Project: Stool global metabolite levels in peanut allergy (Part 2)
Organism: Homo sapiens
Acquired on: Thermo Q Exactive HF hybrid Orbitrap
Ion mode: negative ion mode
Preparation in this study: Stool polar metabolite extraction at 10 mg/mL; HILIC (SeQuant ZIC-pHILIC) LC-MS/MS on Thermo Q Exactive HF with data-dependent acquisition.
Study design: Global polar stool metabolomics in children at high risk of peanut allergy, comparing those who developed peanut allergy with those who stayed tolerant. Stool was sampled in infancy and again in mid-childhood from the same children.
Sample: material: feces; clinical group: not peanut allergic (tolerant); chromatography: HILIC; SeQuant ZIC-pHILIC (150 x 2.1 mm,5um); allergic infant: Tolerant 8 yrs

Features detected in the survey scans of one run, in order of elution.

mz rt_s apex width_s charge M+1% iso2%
393.195 213 5.2e5 8 - - -
172.439 213 5.2e5 8 - - -
183.102 213 5.0e5 10 - - -
509.311 213 4.9e5 17 - - -
205.115 213 4.9e5 14 - - -
191.118 213 4.8e5 10 - - -
203.128 213 4.8e5 8 - - -
537.344 213 4.7e5 12 - - -
226.139 213 4.7e5 10 - - -
305.150 213 4.6e5 10 - - -
299.186 213 4.5e5 10 - - -
369.228 213 4.4e5 12 - - -
611.345 213 4.4e5 8 - - -
163.767 213 4.4e5 8 - - -
162.097 213 4.4e5 8 - - -
491.302 213 4.1e5 30 - - -
421.260 213 4.0e5 29 - - -
489.322 213 4.0e5 14 - - -
401.232 213 3.9e5 8 - - -
607.314 213 3.8e5 10 - - -
172.097 213 3.8e5 9 - - -
213.131 213 3.8e5 10 - - -
381.229 213 3.8e5 10 - - -
190.110 213 3.7e5 8 - - -
177.770 213 3.6e5 9 - - -
325.202 213 3.5e5 21 - - -
169.105 213 3.4e5 12 - - -
271.155 213 3.2e5 18 - - -
307.166 213 3.2e5 8 - - -
483.296 213 3.1e5 13 - - -
351.217 213 3.1e5 13 - - -
212.123 213 3.1e5 12 - - -
243.160 213 3.1e5 19 - - -
330.203 213 3.1e5 8 - - -
199.116 213 3.0e5 10 - - -
485.311 213 3.0e5 8 - - -
209.118 213 3.0e5 12 - - -
437.254 213 3.0e5 12 - - -
503.338 213 2.8e5 13 - - -
203.118 213 2.8e5 14 - - -
217.134 213 2.7e5 21 - - -
240.136 213 2.7e5 19 - - -
192.108 213 2.7e5 8 - - -
359.207 213 2.6e5 10 - - -
242.107 213 2.6e5 10 - - -
209.081 213 2.6e5 13 - - -
300.193 213 2.5e5 12 - - -
387.239 213 2.5e5 13 - - -
411.238 213 2.5e5 12 - - -
68.995 215 1.1e7 11 - - -
323.161 215 1.7e6 17 1 21 -
169.770 215 1.5e6 9 3 26 -
169.099 215 1.3e6 11 1 17 -
149.093 215 5.0e5 9 - - -
154.423 215 4.3e5 6 - - -
168.426 215 3.8e5 6 - - -
250.157 215 3.3e5 10 - - -
257.140 215 3.0e5 15 - - -
184.097 215 2.9e5 9 - - -
155.095 215 2.8e5 8 - - -
113.006 217 4.1e6 9 - - -
127.076 217 3.0e5 27 - - -
605.298 217 2.8e5 11 - - -
146.024 219 1.0e6 14 1 7 -
329.103 219 5.7e5 23 - - -
254.103 219 4.8e5 36 1 13 -
301.202 219 3.8e5 15 - - -
202.029 219 2.6e5 12 - - -
150.097 221 6.7e5 14 - - -
134.006 223 6.0e5 18 - - -
187.061 223 4.4e5 30 - - -
132.045 224 4.1e6 13 - - -
131.071 224 2.9e5 34 - - -
113.006 227 9.5e5 8 - - -
172.110 229 1.2e6 19 2 12 -
165.055 229 4.9e5 23 1 9 -
121.028 231 2.7e6 13 1 3 -
101.078 231 6.9e5 8 - - -
101.041 231 5.3e5 6 - - -
150.001 232 2.3e6 13 1 4 2
100.985 232 3.0e5 81 - - -
165.978 237 1.8e6 12 1 4 5
101.078 237 9.6e5 7 - - -
91.021 239 2.6e6 87 1 1 2
101.041 239 1.1e6 5 - - -
269.067 239 4.7e5 25 - - -
101.042 241 1.1e6 5 - - -
101.078 243 9.3e5 6 - - -
154.087 243 3.8e5 28 - - -
101.078 248 1.5e6 9 - - -
101.041 249 7.7e5 7 1 13 -
170.975 250 2.6e5 14 - - -
101.041 251 1.6e6 14 1 6 -
135.044 252 1.0e7 38 1 5 -
101.042 254 8.8e5 6 1 10 -
91.054 256 7.2e6 38 1 4 -
101.060 257 1.3e8 44 1 6 -
101.078 264 1.6e6 8 1 6 -
198.077 266 2.7e5 31 - - -
101.078 268 1.5e6 7 - - -
101.042 271 5.4e5 6 - - -
188.035 271 3.0e5 36 - - -
101.078 272 9.6e5 6 - - -
213.076 272 2.8e5 90 1 11 -
121.029 274 4.8e5 35 1 9 -
101.041 275 1.1e6 14 - - -
315.124 275 8.5e5 56 - - -
101.078 276 7.5e5 8 - - -
173.045 279 3.7e5 59 - - -
101.042 281 4.9e5 8 - - -
121.040 283 2.9e5 16 - - -
198.040 284 2.7e5 23 1 9 -
87.029 289 2.5e5 5 - - -
229.144 290 1.9e6 50 - - -
87.059 290 3.6e5 4 - - -
117.055 294 4.8e5 20 - - -
84.008 294 3.2e5 27 - - -
125.035 294 2.7e5 22 - - -
87.059 295 1.0e6 5 - - -
87.029 296 2.4e6 11 - - -
87.058 298 1.6e6 4 - - -
216.033 299 5.6e6 21 1 5 2
119.016 300 4.1e6 29 1 2 2
285.171 302 7.7e5 62 1 10 -
195.066 303 3.1e5 41 - - -
100.985 306 3.0e5 38 - - -
87.030 307 7.6e5 5 - - -
220.061 307 3.0e5 28 - - -
84.008 307 2.7e5 26 - - -
87.029 308 3.9e6 12 - - -
150.096 308 4.7e5 13 2 17 -
117.055 308 3.9e5 13 - - -
87.059 310 3.8e6 7 - - -
87.059 312 4.2e6 11 1 6 -
186.022 312 4.7e5 28 - - -
193.050 312 4.6e5 27 - - -
172.110 314 6.5e5 12 - - -
196.061 314 3.8e5 33 - - -
193.994 314 3.1e5 23 - - -
87.044 315 3.1e8 27 1 5 -
157.061 315 3.8e5 10 - - -
122.023 316 5.1e5 10 - - -
87.030 318 1.9e6 10 1 12 -
87.029 321 4.1e6 17 - - -
87.059 321 3.5e6 5 1 5 -
169.770 321 3.0e5 13 - - -
287.186 323 1.4e6 43 - - -
345.228 323 8.9e5 18 1 19 -
157.061 323 5.4e5 13 - - -
165.055 323 4.7e5 30 - - -
87.058 324 2.1e6 11 - - -
184.061 324 1.8e6 34 - - -
172.110 324 1.2e6 17 2 20 -
254.152 324 3.4e5 29 - - -
87.059 325 3.1e6 9 - - -
169.099 325 3.8e5 26 3 28 -
234.611 328 3.2e5 28 - - -
238.072 330 5.4e5 24 - - -
156.066 331 1.7e6 25 1 4 -
190.051 332 2.3e7 26 1 9 -
122.024 332 2.1e6 18 1 2 -
87.029 332 7.9e5 5 - - -
87.059 332 6.4e5 14 - - -
146.060 332 3.5e5 22 1 14 -
117.055 336 3.3e5 28 - - -
171.102 337 5.1e5 17 2 15 -
173.045 340 7.4e5 20 - - -
166.017 342 7.5e6 20 1 2 -
136.991 342 3.4e6 16 1 1 2
189.077 342 2.8e5 51 - - -
236.056 347 4.1e5 19 1 7 -
111.019 348 5.0e6 19 1 2 -
112.985 350 8.1e5 54 - - -
143.046 350 2.9e5 20 - - -
153.019 351 1.2e6 15 - - -
159.029 351 7.8e5 19 1 4 -
231.051 351 2.9e5 23 1 8 -
176.038 355 3.7e5 23 - - -
84.008 355 3.6e5 48 - - -
184.061 356 1.1e6 23 - - -
105.001 356 7.6e5 21 - - -
186.077 356 5.9e5 25 - - -
181.050 356 3.2e5 20 - - -
182.046 356 2.8e5 23 - - -
114.068 359 7.0e5 32 - - -
165.041 359 3.3e5 14 - - -
158.082 360 3.4e5 26 - - -
152.035 362 1.9e6 24 1 3 -
134.046 362 1.2e6 17 1 2 -
199.061 362 1.1e6 22 - - -
100.985 362 3.9e5 49 - - -
131.071 362 2.6e5 15 - - -
201.088 363 7.4e5 26 1 5 -
73.040 365 3.5e5 4 - - -
177.022 367 4.9e5 20 - - -
131.071 367 2.7e5 7 - - -
218.104 368 2.5e6 27 - - -
73.017 368 8.1e5 5 - - -
185.067 369 7.8e5 15 1 4 -
139.006 371 4.1e5 6 - - -
